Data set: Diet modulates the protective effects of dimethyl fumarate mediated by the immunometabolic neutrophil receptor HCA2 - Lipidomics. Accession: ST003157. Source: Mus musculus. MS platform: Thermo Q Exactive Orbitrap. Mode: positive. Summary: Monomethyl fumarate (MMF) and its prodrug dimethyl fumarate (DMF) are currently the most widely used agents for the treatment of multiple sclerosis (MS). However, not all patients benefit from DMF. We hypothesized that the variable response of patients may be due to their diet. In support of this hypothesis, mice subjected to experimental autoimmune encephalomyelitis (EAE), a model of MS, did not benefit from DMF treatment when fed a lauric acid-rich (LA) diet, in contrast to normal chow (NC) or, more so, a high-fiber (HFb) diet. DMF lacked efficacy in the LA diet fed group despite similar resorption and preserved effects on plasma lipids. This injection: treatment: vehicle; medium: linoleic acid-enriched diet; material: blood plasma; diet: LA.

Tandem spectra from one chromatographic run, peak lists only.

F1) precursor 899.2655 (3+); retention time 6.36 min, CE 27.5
[239.1496,28]
[283.1753,32]
[283.2654,32]
[287.1503,21]
[309.2794,999]
[310.2831,194]
[327.2026,45]
[331.1768,21]
[646.6923,21]

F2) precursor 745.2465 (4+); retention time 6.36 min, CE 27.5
[213.5412,58]
[309.2795,999]
[309.5678,64]
[310.2827,93]
[342.4503,66]
[361.9431,75]
[445.0634,68]
[470.4202,65]
[497.5050,69]
[613.3525,83]
[928.9697,92]
[1273.1257,84]
[1529.8270,104]

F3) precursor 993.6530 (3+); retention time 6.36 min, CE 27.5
[283.2640,600]
[284.2696,97]
[291.3912,93]
[309.2790,999]
[310.2816,136]
[878.5870,110]
[888.8760,126]
[1643.8938,116]

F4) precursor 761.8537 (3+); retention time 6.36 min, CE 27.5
[176.6249,42]
[177.1118,104]
[184.0732,135]
[300.9036,55]
[304.6316,47]
[307.2637,366]
[308.2676,75]
[309.2796,999]
[310.2836,197]
[332.4554,53]
[1847.5728,68]

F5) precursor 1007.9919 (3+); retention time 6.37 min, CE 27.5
[220.7173,92]
[261.5704,103]
[283.2632,275]
[309.2799,999]
[310.2827,220]
[516.6808,126]
[779.1286,140]
[951.8198,143]
[1423.1235,162]
[1792.7880,154]
[2498.4966,172]

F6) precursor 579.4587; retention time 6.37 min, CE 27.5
[91.9493,431]
[111.9861,104]
[113.8956,125]
[137.9985,97]
[153.1831,111]
[237.7601,128]
[452.9686,121]
[455.2658,122]
[579.4631,999]

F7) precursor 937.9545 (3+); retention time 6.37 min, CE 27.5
[204.1263,44]
[239.1506,48]
[263.9095,45]
[309.2798,999]
[310.2828,208]
[370.7823,48]
[373.2128,43]
[423.3616,62]
[461.1830,48]
[544.0223,52]
[615.1230,63]
[1261.6238,68]
[1652.0085,60]
[2083.1709,64]
[2535.9307,80]
[2740.0540,70]

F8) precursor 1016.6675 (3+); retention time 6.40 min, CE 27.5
[283.1779,24]
[309.2794,999]
[310.2824,146]
[549.3080,21]
[1117.2722,23]
[2080.5608,26]

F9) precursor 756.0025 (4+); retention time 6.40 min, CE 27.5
[249.7514,40]
[307.2633,56]
[309.2793,999]
[310.2831,116]
[319.1795,43]
[345.0786,43]
[355.3712,40]
[528.7793,49]
[598.2919,51]
[707.8458,48]
[979.9446,50]
[1299.8738,59]
[1412.5466,62]
[1420.0914,74]
[1705.2233,67]
[1942.0037,68]
[2357.3792,63]
[2534.6948,76]
[2964.2717,98]
[2965.5522,64]

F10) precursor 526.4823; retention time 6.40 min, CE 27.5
[57.0124,198]
[60.0449,622]
[91.9523,725]
[184.0737,316]
[263.8320,211]
[264.2699,490]
[282.2807,999]
[300.2896,274]
[451.7751,204]
[485.7983,256]
[499.0427,195]
[508.4675,289]
[526.4810,772]

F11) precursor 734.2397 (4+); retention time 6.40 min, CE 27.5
[277.8206,101]
[309.2792,999]
[310.2849,208]
[351.5017,120]
[364.7678,141]
[394.0605,128]
[404.7414,126]
[974.5080,176]

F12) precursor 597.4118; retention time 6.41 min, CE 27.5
[54.9724,110]
[91.9504,605]
[118.0465,127]
[171.1458,138]
[265.1797,149]
[287.0155,177]
[552.6357,150]
[597.4157,999]

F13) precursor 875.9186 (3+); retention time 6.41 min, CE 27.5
[181.5374,93]
[184.0733,200]
[283.2646,766]
[286.9906,612]
[309.2794,999]
[344.3139,117]
[363.3451,151]
[849.7318,179]
[1562.6991,200]

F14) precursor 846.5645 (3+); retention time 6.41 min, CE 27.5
[177.1123,181]
[184.0736,714]
[205.2121,180]
[232.2055,211]
[283.2649,384]
[289.0754,208]
[309.2798,941]
[340.3249,258]
[595.9832,300]
[663.4977,999]
[787.4934,960]
[1038.1992,300]
[1242.0791,360]

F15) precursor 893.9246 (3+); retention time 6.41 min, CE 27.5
[286.9924,75]
[309.2793,999]
[310.2835,158]
[349.6048,55]
[350.8976,51]
[380.8144,59]
[461.9785,55]
[596.8199,54]
[677.2607,59]
[825.4521,151]
[856.2485,66]
[940.7664,60]

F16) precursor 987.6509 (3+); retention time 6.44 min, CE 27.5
[309.2794,999]
[310.2832,142]
[327.2020,23]
[371.2290,20]

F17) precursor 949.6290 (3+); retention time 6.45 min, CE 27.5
[283.2642,641]
[309.2794,999]
[310.2836,226]
[327.2006,104]
[343.0328,76]
[446.5878,86]
[550.5356,90]
[593.1873,93]
[2150.9929,129]

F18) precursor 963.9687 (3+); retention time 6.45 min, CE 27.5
[283.2642,522]
[309.2797,999]
[1130.2408,133]
[1723.0835,133]

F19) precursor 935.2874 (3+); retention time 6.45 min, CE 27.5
[273.7805,68]
[283.1753,93]
[283.2637,604]
[284.2682,148]
[307.2634,120]
[309.2794,999]
[310.2836,239]
[442.7910,73]
[459.7222,88]
[864.4554,89]
[1021.0987,108]

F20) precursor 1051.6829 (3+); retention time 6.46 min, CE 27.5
[309.2796,999]
[517.3055,240]
[566.7511,229]
[817.7885,308]
[1003.2147,278]
[1179.8600,252]
[1326.1285,303]
[2730.5278,384]

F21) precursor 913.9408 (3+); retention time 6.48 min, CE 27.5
[283.1754,28]
[309.2794,999]
[310.2827,168]

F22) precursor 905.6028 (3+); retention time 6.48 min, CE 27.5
[261.4789,71]
[283.2638,602]
[286.5788,75]
[309.2794,999]
[310.2817,124]
[330.1429,89]
[792.9302,127]
[1149.4027,103]
[1201.5267,111]

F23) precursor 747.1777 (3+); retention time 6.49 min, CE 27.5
[170.9839,39]
[177.1127,90]
[184.0738,509]
[198.7511,42]
[307.2636,342]
[309.2797,999]
[310.2823,190]
[341.3093,50]
[687.6935,66]
[1399.9392,63]
[1837.3151,81]

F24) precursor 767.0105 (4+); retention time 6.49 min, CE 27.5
[221.6810,78]
[297.9208,85]
[304.3875,90]
[309.2799,999]
[310.2834,117]
[310.7663,80]
[324.2608,80]
[379.0266,84]
[586.2449,98]
[684.4460,118]
[784.1240,115]
[1071.1743,114]
[1564.4543,115]
[1843.9769,140]

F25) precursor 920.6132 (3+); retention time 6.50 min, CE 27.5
[243.3910,83]
[283.2629,750]
[309.2798,999]
[310.2849,199]
[317.8160,96]
[370.2159,98]
[405.0586,106]
[495.6759,113]
[541.7459,119]

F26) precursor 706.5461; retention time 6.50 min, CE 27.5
[55.9418,96]
[80.0461,93]
[91.9501,426]
[115.0746,98]
[131.0553,104]
[138.9914,105]
[184.0738,999]
[265.0120,131]
[330.9508,128]
[509.2787,169]
[547.5401,144]
[676.7515,119]

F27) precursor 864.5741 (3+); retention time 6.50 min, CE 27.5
[288.7439,60]
[302.8520,73]
[309.2794,999]
[310.2825,131]
[552.2139,79]
[729.4603,81]
[737.4736,78]
[789.5827,90]
[796.5552,74]
[1173.9102,98]
[1729.7352,115]
[1955.9158,90]
[2153.7336,88]

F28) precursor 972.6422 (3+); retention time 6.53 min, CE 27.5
[287.1500,29]
[309.2795,999]
[310.2826,152]
[327.2022,22]
[1220.0596,20]

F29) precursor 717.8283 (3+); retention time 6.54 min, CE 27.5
[177.1120,86]
[184.0741,506]
[204.4292,81]
[217.6594,70]
[239.1503,68]
[284.6335,59]
[297.2298,70]
[307.2644,308]
[308.2689,81]
[309.2797,999]
[310.2832,130]
[378.1090,70]

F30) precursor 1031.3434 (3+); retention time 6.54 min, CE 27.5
[228.7314,106]
[236.8164,101]
[303.5307,93]
[309.2802,999]
[310.2825,114]
[842.7642,123]
[1582.1361,146]
[1667.7830,156]

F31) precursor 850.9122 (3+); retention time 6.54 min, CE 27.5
[184.0738,595]
[184.5426,49]
[309.2798,999]
[310.2832,360]
[311.2835,72]
[339.9067,58]
[428.5121,86]
[638.2034,64]
[667.4761,179]
[791.4787,78]
[1122.0613,76]
[1378.0280,76]
[2166.5779,85]
[2460.9929,98]

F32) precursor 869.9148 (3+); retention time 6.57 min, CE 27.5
[283.1757,26]
[283.2643,28]
[309.2793,999]
[309.3153,44]
[310.2835,196]
[385.8769,20]
[553.7691,24]
[728.9050,27]

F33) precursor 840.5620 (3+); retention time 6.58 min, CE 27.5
[177.1125,100]
[184.0744,70]
[224.8597,59]
[309.2789,999]
[310.2820,114]
[327.8405,70]
[364.9958,78]
[466.5644,71]
[489.0848,73]
[623.2147,81]
[657.5131,145]
[962.0672,87]
[970.0980,92]
[1177.1897,86]
[1665.7378,89]
[2353.2942,115]

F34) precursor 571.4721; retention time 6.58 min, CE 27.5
[57.0704,728]
[69.0702,364]
[71.0858,574]
[71.0981,293]
[79.0545,292]
[81.0701,545]
[85.1017,352]
[91.9488,999]
[91.9550,738]
[93.0704,406]
[95.0861,936]
[109.1016,570]
[133.8302,298]
[211.2060,410]
[285.2435,724]
[334.0012,395]
[511.4300,350]

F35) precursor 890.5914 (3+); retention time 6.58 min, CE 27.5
[198.5821,103]
[207.9715,107]
[283.2632,447]
[309.2793,999]
[311.1251,139]
[321.7804,115]
[386.7834,149]
[395.0345,130]
[639.4956,164]
[763.4844,180]
[1238.4459,181]
[1345.7150,162]
[1705.8497,165]

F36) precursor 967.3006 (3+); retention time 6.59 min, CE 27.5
[203.0930,99]
[281.2479,221]
[309.2795,999]
[310.2820,153]
[310.7448,121]
[347.2831,168]
[370.8370,125]
[402.4206,144]
[545.7018,143]
[752.4926,168]
[846.5389,191]
[2579.5627,202]

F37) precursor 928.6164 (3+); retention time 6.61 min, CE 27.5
[309.2794,999]
[310.2834,141]
[419.2327,26]

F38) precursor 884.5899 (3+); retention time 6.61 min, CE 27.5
[195.1225,21]
[239.1496,25]
[283.1751,21]
[283.2634,20]
[309.2794,999]
[310.2821,149]
[327.2016,21]
[331.1792,20]
[375.1985,26]
[1036.7338,21]
[1194.6956,20]

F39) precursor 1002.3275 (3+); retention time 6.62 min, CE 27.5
[238.2102,59]
[272.7352,54]
[307.2643,79]
[309.2795,999]
[310.2841,181]
[326.8160,55]
[519.8766,80]
[744.0374,90]
[770.3608,89]
[886.5210,75]
[1687.0715,85]
[1711.9698,103]
[1882.0968,87]
[2111.5789,91]

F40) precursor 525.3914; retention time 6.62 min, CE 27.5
[91.9511,193]
[104.1072,162]
[105.1108,58]
[175.9976,44]
[182.9789,59]
[183.9393,46]
[184.0738,295]
[525.3927,999]

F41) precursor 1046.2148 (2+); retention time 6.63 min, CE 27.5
[174.6292,84]
[177.1127,84]
[205.9009,86]
[284.1909,92]
[307.2644,298]
[309.2794,999]
[310.2840,230]
[339.5610,116]
[419.2203,104]
[492.5389,110]
[665.0724,117]
[930.7809,112]

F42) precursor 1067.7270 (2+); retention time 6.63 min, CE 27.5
[170.4384,96]
[205.1889,116]
[307.2635,320]
[309.2794,999]
[310.2827,135]
[440.7306,150]
[585.6796,178]
[1290.7231,173]
[1962.5044,248]

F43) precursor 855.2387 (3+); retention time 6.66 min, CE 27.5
[177.1123,80]
[184.0741,44]
[218.7795,28]
[233.6851,25]
[261.9680,31]
[265.2544,36]
[286.9387,29]
[299.3311,31]
[309.2794,999]
[309.3142,34]
[310.2839,209]
[311.2931,34]
[374.2297,37]
[654.6208,34]
[1036.6775,40]
[2184.8633,48]

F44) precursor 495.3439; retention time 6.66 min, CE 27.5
[51.9092,275]
[54.0517,297]
[56.0320,319]
[57.0703,974]
[71.0858,697]
[83.0858,377]
[85.1015,507]
[91.9494,999]
[95.0858,717]
[109.1016,660]
[404.0645,369]

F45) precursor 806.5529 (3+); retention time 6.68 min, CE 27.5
[177.0962,36]
[184.0739,999]
[239.1532,40]
[265.5864,44]
[275.7632,36]
[309.2800,628]
[428.2726,50]
[514.8990,64]
[609.1252,50]

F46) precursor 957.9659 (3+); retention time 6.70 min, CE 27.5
[196.7230,28]
[239.5013,23]
[283.1771,34]
[309.2794,999]
[310.2839,194]
[311.2928,47]
[327.2013,43]
[331.1785,33]
[370.1683,26]
[607.5596,32]
[779.1909,34]
[1924.6909,42]
[2213.6335,41]

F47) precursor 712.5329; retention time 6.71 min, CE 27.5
[89.0599,102]
[91.9487,106]
[91.9550,75]
[102.9204,37]
[133.0854,62]
[198.0010,40]
[309.2789,88]
[311.2227,38]
[499.4582,43]
[712.5349,999]

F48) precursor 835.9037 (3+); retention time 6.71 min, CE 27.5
[175.0971,26]
[177.1118,64]
[209.1755,23]
[309.2794,999]
[310.2830,181]
[311.2908,26]
[369.7986,25]
[731.1264,32]
[805.1738,32]
[823.6999,27]
[1076.2217,37]
[1230.8303,33]

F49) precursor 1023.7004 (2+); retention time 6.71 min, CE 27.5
[144.3651,70]
[153.6453,58]
[157.9689,59]
[173.1243,81]
[177.1119,67]
[182.7397,77]
[220.9603,72]
[262.7995,79]
[307.2640,474]
[309.2790,999]
[310.2845,232]
[369.9508,104]
[463.2512,120]
[708.0676,108]
[741.4356,102]

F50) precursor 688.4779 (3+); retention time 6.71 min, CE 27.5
[169.4187,153]
[175.1754,158]
[184.0738,999]
[185.0781,222]
[226.9909,160]
[229.7589,170]
[251.5891,143]
[309.2808,689]
[342.5511,160]
[620.4404,565]
[780.8401,239]
[949.8152,263]

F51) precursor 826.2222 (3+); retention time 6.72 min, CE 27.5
[177.1137,72]
[184.0738,999]
[185.0780,79]
[227.0929,59]
[229.5258,59]
[249.5605,59]
[283.2649,96]
[309.2794,831]
[310.2824,169]
[386.4059,67]
[584.3470,87]
[618.0229,97]
[622.6378,75]
[643.4745,208]
[767.4821,90]
[832.3270,86]
